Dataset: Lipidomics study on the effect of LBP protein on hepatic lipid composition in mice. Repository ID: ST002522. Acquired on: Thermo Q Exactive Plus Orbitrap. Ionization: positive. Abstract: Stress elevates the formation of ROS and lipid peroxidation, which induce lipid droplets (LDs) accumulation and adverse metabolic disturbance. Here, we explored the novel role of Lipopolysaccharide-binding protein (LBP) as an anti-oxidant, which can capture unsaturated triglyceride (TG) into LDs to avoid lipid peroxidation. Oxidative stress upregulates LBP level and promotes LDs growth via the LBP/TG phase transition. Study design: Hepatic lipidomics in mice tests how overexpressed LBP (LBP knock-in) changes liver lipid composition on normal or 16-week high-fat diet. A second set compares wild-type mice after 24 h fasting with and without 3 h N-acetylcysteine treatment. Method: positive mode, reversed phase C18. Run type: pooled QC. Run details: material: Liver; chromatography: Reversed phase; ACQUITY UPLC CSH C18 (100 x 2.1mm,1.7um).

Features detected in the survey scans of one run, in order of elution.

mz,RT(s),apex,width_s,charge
1051.5765,95,1.0e7,9,1
398.3252,95,2.8e6,12,-
416.3360,95,1.9e6,12,-
301.2240,95,1.6e6,9,-
554.3224,95,1.5e6,13,-
1019.6081,95,1.4e6,16,-
634.3341,95,1.2e6,9,-
524.3501,95,1.0e6,11,-
627.4124,95,8.8e5,5,-
1069.6236,96,1.4e7,9,1
385.2726,96,1.1e7,13,1
484.3833,96,2.8e6,11,-
358.9790,96,2.8e6,10,-
1037.6550,96,2.4e6,7,1
251.9804,96,2.2e6,10,-
396.3308,96,2.0e6,12,-
1114.6819,96,1.5e6,9,-
1013.6553,97,3.2e6,9,1
1061.6535,97,2.8e6,20,-
1109.6516,97,1.6e6,11,-
1027.5769,99,8.1e6,10,1
1086.6557,99,1.4e6,19,-
520.1223,99,1.3e6,13,-
1021.6238,100,9.1e6,11,1
448.3411,100,8.7e6,15,1
452.2762,100,6.6e6,12,1
301.2270,100,5.3e6,11,-
1004.5808,100,2.9e6,9,1
338.2759,100,1.2e6,9,-
503.3169,100,1.2e6,8,-
540.2470,100,9.9e5,14,-
361.2726,101,7.6e6,12,1
332.3301,101,1.7e6,11,-
520.5467,101,1.1e6,6,-
520.1151,101,1.0e6,9,-
520.2928,102,4.6e6,14,-
572.3596,102,2.3e6,12,-
403.2315,102,9.0e5,4,-
558.2942,103,1.4e7,20,1
1003.5772,103,5.3e6,9,-
337.2726,103,4.1e6,12,-
979.5763,103,3.1e6,8,1
1066.6826,103,1.9e6,12,-
1067.6064,103,1.3e6,15,-
467.2760,103,1.2e6,11,-
339.2885,103,9.9e5,12,-
516.3063,103,8.4e5,14,-
424.3410,104,1.5e7,13,1
997.6234,104,3.6e6,12,1
354.3355,104,1.9e6,14,-
634.4523,104,1.2e6,9,-
590.4257,104,1.1e6,11,-
1001.6539,104,1.0e6,7,-
350.3408,104,9.6e5,11,-
482.3231,106,1.5e7,12,1
442.3517,106,4.9e6,12,-
366.3357,106,2.2e6,11,-
1043.6056,106,9.9e5,9,-
511.3021,106,9.3e5,13,-
542.3208,107,1.5e7,16,1
571.3572,107,1.1e7,19,-
324.3251,107,1.5e6,13,-
596.3713,107,1.5e6,15,-
608.3113,107,1.2e6,11,-
502.3724,109,1.2e6,10,-
592.3369,109,1.2e6,8,-
500.2742,109,1.2e6,15,1
440.2763,109,9.4e5,10,-
282.2784,110,1.3e7,9,1
584.3110,110,1.5e6,10,-
462.4143,110,8.9e5,9,-
528.3080,112,1.0e7,12,1
418.3881,112,8.2e6,9,1
508.3389,112,7.1e6,11,1
504.3075,112,4.2e6,9,1
384.3937,112,1.4e6,9,-
732.5456,112,1.2e6,11,1
458.3466,112,1.0e6,6,-
441.3789,112,8.7e5,5,-
572.3698,113,8.6e6,13,1
644.4935,113,2.6e6,7,1
600.4677,113,1.9e6,12,-
688.5201,113,1.9e6,13,-
284.3303,113,1.6e6,6,-
460.2681,113,1.5e6,10,-
371.3259,113,1.4e6,13,-
776.5715,113,8.4e5,11,-
534.2943,114,1.4e7,27,1
400.3413,114,1.1e7,13,1
1041.6854,114,2.6e6,8,1
530.3468,114,2.6e6,10,-
444.4036,114,2.1e6,11,-
342.3722,114,1.8e6,10,-
466.2916,114,1.4e6,8,-
1038.6566,114,8.8e5,7,-
1015.6689,115,7.8e6,8,1
825.6669,115,2.4e6,10,-
400.3772,116,6.5e6,14,1
502.3144,116,4.5e6,12,-
556.4412,116,2.5e6,16,-
980.6217,116,1.8e6,11,-
973.6230,116,1.7e6,10,-
496.5277,117,2.2e6,11,-
1508.9829,117,2.1e6,7,1
496.5494,117,2.1e6,16,-
1271.8149,117,1.5e6,6,-
309.2415,117,1.4e6,9,-
1013.6534,118,1.0e7,12,1
478.3284,118,4.2e6,10,1
496.1293,118,2.8e6,10,-
1487.0002,118,2.7e6,6,1
444.3102,118,1.2e6,8,-
248.1655,118,9.9e5,8,-
1029.6271,119,3.7e6,10,1
485.2883,119,3.7e6,11,-
247.9144,119,1.7e6,10,-
586.3337,119,1.7e6,11,-
1258.8098,119,1.2e6,7,-
1261.8193,119,1.1e6,6,-
286.3096,119,1.1e6,22,-
503.3182,121,2.0e6,9,-
496.3731,122,1.1e7,15,-
496.2716,122,3.8e6,10,-
530.3230,122,2.8e6,15,-
301.2300,122,2.1e6,14,-
851.6823,122,9.7e5,15,-
512.4139,123,2.0e6,16,-
746.5604,123,1.4e6,11,-
342.3357,124,2.2e6,11,-
531.2723,124,2.0e6,15,-
1402.9078,124,1.0e6,7,-
548.2986,125,1.3e6,14,-
907.5763,126,1.6e7,9,1
357.3547,126,4.2e6,17,-
529.3973,126,3.6e6,13,1
444.3673,126,1.2e6,9,-
1360.8596,126,9.6e5,6,-
536.2957,126,8.7e5,16,-
975.6390,128,1.4e7,10,1
313.2727,128,6.0e6,12,-
436.2813,128,4.8e6,12,1
1043.7030,128,4.4e6,12,1
476.2737,128,3.5e6,14,1
971.6057,128,2.4e6,9,-
540.3643,128,9.2e5,11,-
1001.6538,129,3.1e6,9,1
658.5100,129,2.5e6,12,-
702.5355,129,2.2e6,11,1
468.3889,129,1.9e6,11,-
424.3623,129,1.5e6,7,-
933.5915,130,1.2e7,9,1
637.3046,130,7.1e6,12,1
368.3512,130,6.9e6,11,1
560.3102,130,4.8e6,13,1
614.4833,130,3.3e6,11,1
339.2885,130,2.1e6,13,-
462.2964,130,1.9e6,12,-
594.3765,130,1.7e6,18,-
508.3386,130,1.5e6,9,-
352.3199,130,1.1e6,16,-
453.3760,130,9.1e5,7,-
481.3464,131,2.0e6,12,-
571.4591,131,1.1e6,12,-
1154.6172,131,8.5e5,8,1
548.3698,132,1.1e7,13,1
959.6069,132,4.1e6,11,1
324.2889,132,1.1e6,11,-
482.3127,133,6.9e6,12,1
580.3595,133,2.3e6,23,-
452.3728,133,2.1e6,13,-
666.4332,133,1.5e6,11,1
480.3428,135,7.9e6,12,-
738.4244,135,5.0e6,12,1
570.4559,135,3.0e6,13,-
352.3563,135,1.6e6,14,1
498.2014,135,1.1e6,12,-
328.3200,135,9.6e5,11,-
675.2610,135,9.1e5,10,-
682.3625,136,1.2e7,14,1
724.4088,136,2.1e6,15,1
710.3937,136,9.3e5,14,-
482.3596,138,9.9e6,11,1
532.3363,138,6.6e6,14,1
526.4300,138,2.4e6,13,-
398.2616,138,2.0e6,11,1
548.3113,138,2.0e6,13,1
506.3591,138,1.5e6,10,1
659.2861,138,1.3e6,13,1
460.2676,138,1.3e6,27,1
420.3099,138,8.9e5,17,1
513.3178,138,8.7e5,14,1
506.3235,139,2.4e6,14,1
482.4032,139,1.9e6,11,1
280.2628,139,1.0e6,9,-
438.3779,139,9.9e5,14,-
760.5775,141,1.1e6,18,1
438.2970,142,1.1e7,11,1
259.2050,142,1.2e6,11,1
660.4228,143,9.3e5,16,-
508.3754,145,1.0e7,11,1
